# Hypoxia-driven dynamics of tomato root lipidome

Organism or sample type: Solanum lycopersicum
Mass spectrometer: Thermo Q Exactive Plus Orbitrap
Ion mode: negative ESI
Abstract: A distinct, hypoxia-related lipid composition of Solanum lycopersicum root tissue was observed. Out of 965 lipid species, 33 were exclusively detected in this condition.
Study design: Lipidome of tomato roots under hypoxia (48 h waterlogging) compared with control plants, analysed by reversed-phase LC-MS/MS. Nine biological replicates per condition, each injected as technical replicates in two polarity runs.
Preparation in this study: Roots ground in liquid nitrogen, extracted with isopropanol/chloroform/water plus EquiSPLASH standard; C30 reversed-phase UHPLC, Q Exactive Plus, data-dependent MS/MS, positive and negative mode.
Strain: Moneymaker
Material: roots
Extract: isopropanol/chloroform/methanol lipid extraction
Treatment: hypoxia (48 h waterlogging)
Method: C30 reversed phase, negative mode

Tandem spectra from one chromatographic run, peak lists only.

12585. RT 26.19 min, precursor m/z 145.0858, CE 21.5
strong (>30%): 115.919 100.932
medium (5-30%): 116.919 101.932 101.059 83.048
weak (<5%): 145.086 116.927 99.924 99.080

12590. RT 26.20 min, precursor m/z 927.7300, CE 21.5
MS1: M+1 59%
strong (>30%): 716.123 483.293 412.498 359.955 309.351 176.824 143.892 123.155 119.118

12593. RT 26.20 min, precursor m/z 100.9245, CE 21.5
strong (>30%): 100.925
weak (<5%): 83.930 57.085

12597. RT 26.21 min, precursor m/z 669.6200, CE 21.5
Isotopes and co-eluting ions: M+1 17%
strong (>30%): 669.619
medium (5-30%): 74.404 71.193
weak (<5%): 625.629 575.779 113.729 101.405 71.196 66.271 57.272

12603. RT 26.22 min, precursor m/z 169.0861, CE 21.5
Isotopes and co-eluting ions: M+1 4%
strong (>30%): 169.086 125.096
medium (5-30%): 71.049 70.907
weak (<5%): 166.021 69.033 56.077

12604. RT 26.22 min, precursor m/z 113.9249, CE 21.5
strong (>30%): 113.925 69.998 68.994
weak (<5%): 97.930 57.033

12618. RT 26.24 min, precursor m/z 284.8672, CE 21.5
strong (>30%): 252.877
medium (5-30%): 181.010 158.889 112.984
weak (<5%): 60.898

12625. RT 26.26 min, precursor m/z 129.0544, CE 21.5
strong (>30%): 129.054 85.028 71.047 71.042

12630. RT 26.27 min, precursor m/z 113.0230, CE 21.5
strong (>30%): 68.994
weak (<5%): 59.049

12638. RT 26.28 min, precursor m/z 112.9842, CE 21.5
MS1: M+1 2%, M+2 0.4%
strong (>30%): 68.994
medium (5-30%): 112.984
weak (<5%): 59.049

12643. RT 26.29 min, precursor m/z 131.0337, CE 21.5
strong (>30%): 131.034 113.925 87.043
medium (5-30%): 99.924 85.064

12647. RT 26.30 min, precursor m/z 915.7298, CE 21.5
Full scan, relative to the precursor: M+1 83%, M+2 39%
strong (>30%): 70.994
medium (5-30%): 866.661 546.417 429.240 423.941 399.057 212.130 200.200
